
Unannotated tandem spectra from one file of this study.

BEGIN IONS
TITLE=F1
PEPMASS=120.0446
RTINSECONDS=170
92.0497 999
120.0447 984
65.0388 177
END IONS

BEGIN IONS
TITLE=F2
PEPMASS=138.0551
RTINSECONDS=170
120.0445 999
END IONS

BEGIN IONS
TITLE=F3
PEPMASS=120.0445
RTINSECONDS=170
92.0495 999
120.0445 918
65.0387 182
END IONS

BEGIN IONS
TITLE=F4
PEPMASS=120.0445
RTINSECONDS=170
92.0496 999
120.0446 923
65.0388 176
END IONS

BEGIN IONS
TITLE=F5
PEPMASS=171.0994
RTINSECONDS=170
171.0995 999
89.0711 192
72.0445 132
END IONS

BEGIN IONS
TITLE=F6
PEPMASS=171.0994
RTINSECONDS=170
171.0995 999
89.0710 820
72.0445 499
END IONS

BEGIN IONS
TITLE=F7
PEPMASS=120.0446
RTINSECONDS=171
92.0496 999
120.0446 932
65.0388 188
END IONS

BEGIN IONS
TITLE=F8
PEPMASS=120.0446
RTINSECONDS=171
92.0496 999
120.0447 942
65.0388 185
END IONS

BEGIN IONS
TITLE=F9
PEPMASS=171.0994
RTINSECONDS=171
171.0995 999
89.0711 227
72.0445 162
END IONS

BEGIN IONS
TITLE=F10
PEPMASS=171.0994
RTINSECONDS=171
171.0995 999
89.0711 369
END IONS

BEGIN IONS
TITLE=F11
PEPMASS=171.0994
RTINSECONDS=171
89.0711 999
171.0996 722
72.0445 580
END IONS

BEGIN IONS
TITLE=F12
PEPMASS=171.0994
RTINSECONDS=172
171.0994 999
END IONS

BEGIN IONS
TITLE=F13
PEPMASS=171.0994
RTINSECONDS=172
171.0995 999
89.0710 209
72.0445 137
END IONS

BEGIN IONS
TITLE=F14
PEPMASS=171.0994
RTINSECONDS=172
171.0995 999
89.0710 554
72.0445 373
END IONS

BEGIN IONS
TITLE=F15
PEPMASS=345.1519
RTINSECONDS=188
345.1522 999
END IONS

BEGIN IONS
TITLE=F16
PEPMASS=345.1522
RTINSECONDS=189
194.1156 999
102.0341 861
167.0132 614
125.9865 413
110.0203 394
345.1522 386
271.1155 322
140.0685 263
154.9905 255
104.1071 211
113.9639 196
145.0355 183
182.9855 149
143.9971 146
97.9916 146
111.0393 134
139.0182 126
212.1261 108
END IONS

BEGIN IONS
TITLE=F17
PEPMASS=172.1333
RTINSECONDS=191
172.1333 999
END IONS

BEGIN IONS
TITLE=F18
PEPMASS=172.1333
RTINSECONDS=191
109.1012 999
148.9771 877
67.0544 555
130.9665 330
125.9611 177
107.9504 155
89.9399 145
155.1066 117
END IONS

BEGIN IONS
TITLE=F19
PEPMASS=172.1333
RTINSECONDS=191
109.1013 999
148.9773 993
130.9667 523
67.0544 479
125.9612 171
107.9505 166
89.9400 157
155.1068 148
END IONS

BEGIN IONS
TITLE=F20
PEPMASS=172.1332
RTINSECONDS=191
148.9771 999
109.1012 874
130.9665 478
67.0543 441
125.9610 181
107.9504 177
89.9399 149
END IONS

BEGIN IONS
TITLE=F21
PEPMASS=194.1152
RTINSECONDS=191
194.1152 999
END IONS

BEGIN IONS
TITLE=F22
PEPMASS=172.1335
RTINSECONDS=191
109.1014 999
148.9773 755
67.0544 488
130.9667 386
155.1069 156
107.9505 140
125.9612 130
89.9401 122
END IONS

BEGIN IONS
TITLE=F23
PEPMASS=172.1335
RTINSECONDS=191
109.1014 999
148.9774 903
67.0545 538
130.9668 351
125.9613 165
89.9401 162
107.9506 148
END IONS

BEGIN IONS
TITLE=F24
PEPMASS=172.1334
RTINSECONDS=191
148.9773 999
109.1013 777
67.0544 434
130.9666 370
125.9612 211
107.9505 195
89.9400 173
END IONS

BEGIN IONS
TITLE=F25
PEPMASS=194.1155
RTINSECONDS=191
194.1156 999
172.1335 167
173.1369 16
END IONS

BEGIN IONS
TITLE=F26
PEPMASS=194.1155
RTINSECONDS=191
194.1156 999
END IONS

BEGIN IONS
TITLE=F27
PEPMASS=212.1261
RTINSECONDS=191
194.1156 999
212.1262 731
END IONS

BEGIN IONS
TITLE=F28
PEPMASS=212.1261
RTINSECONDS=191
194.1156 999
212.1262 726
END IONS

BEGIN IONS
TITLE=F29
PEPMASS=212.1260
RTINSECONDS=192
194.1155 999
172.1335 190
212.1260 127
195.1187 98
END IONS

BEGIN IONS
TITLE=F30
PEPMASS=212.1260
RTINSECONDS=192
194.1155 999
212.1261 757
END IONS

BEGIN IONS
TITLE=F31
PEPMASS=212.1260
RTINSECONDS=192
194.1153 999
212.1260 696
END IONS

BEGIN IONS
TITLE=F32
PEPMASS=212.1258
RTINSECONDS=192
194.1154 999
212.1260 791
END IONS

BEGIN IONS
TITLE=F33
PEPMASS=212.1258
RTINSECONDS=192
194.1153 999
212.1259 726
END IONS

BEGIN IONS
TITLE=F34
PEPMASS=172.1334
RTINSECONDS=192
109.1013 999
148.9773 967
67.0544 570
130.9666 355
125.9612 194
107.9505 161
89.9400 157
155.1068 110
END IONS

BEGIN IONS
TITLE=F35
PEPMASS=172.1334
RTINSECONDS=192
109.1014 999
148.9773 821
67.0544 470
130.9667 414
155.1068 157
107.9505 147
89.9400 135
125.9612 132
END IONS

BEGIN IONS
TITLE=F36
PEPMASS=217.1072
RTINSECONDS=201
102.0340 999
110.0202 398
167.0130 363
125.9864 348
154.9904 246
113.9638 200
145.0354 165
111.0392 153
97.9915 123
111.0203 112
147.0310 105
182.9853 99
84.9598 90
194.1154 85
184.0031 82
139.0180 79
171.9931 65
143.9970 59
END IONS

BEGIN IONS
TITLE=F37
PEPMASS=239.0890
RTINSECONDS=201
239.0890 999
END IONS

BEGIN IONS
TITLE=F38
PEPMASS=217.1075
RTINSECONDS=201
217.1064 999
173.0813 492
155.0707 457
END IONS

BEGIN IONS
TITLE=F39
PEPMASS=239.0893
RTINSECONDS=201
239.0895 999
END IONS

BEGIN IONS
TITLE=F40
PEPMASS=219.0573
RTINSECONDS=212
219.0574 999
159.0209 236
201.0468 33
END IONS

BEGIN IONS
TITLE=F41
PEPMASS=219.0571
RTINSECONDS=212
219.0571 999
159.0207 238
201.0465 31
END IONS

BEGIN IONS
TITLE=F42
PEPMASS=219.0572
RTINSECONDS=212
219.0572 999
END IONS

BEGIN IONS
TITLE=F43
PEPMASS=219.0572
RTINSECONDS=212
219.0572 999
159.0207 250
201.0465 31
END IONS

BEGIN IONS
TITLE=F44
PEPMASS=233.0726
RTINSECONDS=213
233.0727 999
185.0516 185
125.0152 82
91.0543 61
END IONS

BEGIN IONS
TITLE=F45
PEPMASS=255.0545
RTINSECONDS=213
255.0545 999
233.0726 664
END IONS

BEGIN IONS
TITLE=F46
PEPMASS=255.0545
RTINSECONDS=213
225.0441 999
255.0548 627
END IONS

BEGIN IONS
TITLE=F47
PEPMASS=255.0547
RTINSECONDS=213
225.0443 999
255.0550 589
END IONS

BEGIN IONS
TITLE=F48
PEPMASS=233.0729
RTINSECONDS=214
233.0730 999
185.0518 202
125.0153 94
END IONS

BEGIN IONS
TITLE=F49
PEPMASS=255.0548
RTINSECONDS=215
225.0443 999
255.0549 587
END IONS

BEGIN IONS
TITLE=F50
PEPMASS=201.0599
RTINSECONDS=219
163.0281 999
101.0599 951
111.0443 799
83.0493 546
91.0230 523
129.0548 444
146.0415 430
55.0545 421
END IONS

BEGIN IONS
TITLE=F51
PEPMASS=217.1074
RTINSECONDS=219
217.1073 999
155.0705 962
173.0812 877
111.0442 563
129.0547 164
83.0493 132
END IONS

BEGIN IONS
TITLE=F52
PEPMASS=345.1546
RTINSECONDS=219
102.0341 999
110.0203 337
167.0131 323
125.9865 307
154.9905 160
145.0355 141
111.0393 140
113.9639 137
201.0600 123
147.0312 99
97.9916 94
184.0033 89
111.0204 86
217.1075 82
84.9599 81
208.1312 66
182.9855 63
139.0182 58
END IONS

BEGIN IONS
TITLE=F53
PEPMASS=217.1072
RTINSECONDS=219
217.1071 999
155.0704 901
173.0811 811
111.0441 553
129.0547 153
83.0492 131
END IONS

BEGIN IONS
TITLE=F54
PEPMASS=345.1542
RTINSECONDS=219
173.0810 999
155.0704 598
217.1071 296
END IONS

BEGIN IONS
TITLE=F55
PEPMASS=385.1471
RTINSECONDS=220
385.1471 999
217.1074 412
END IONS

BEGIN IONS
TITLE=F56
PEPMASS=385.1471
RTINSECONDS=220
385.1473 999
END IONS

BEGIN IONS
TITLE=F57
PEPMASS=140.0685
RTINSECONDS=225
102.0341 999
110.0203 300
125.9865 278
111.0393 113
104.1071 107
97.9916 96
113.9639 95
111.0204 74
140.0685 73
84.9599 55
94.0453 47
91.0277 39
END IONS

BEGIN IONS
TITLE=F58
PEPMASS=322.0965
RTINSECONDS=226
102.0340 999
167.0130 300
110.0201 297
125.9863 257
154.9903 135
111.0392 123
145.0354 121
113.9638 104
147.0310 86
184.0031 82
97.9915 80
111.0203 79
84.9598 64
182.9853 55
139.0180 51
94.0452 45
171.9931 43
91.0276 38
END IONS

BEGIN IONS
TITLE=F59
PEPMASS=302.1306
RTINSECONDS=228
257.0730 999
302.1308 278
193.1016 118
133.0650 56
115.0544 38
END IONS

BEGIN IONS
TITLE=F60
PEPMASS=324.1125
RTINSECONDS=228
324.1126 999
END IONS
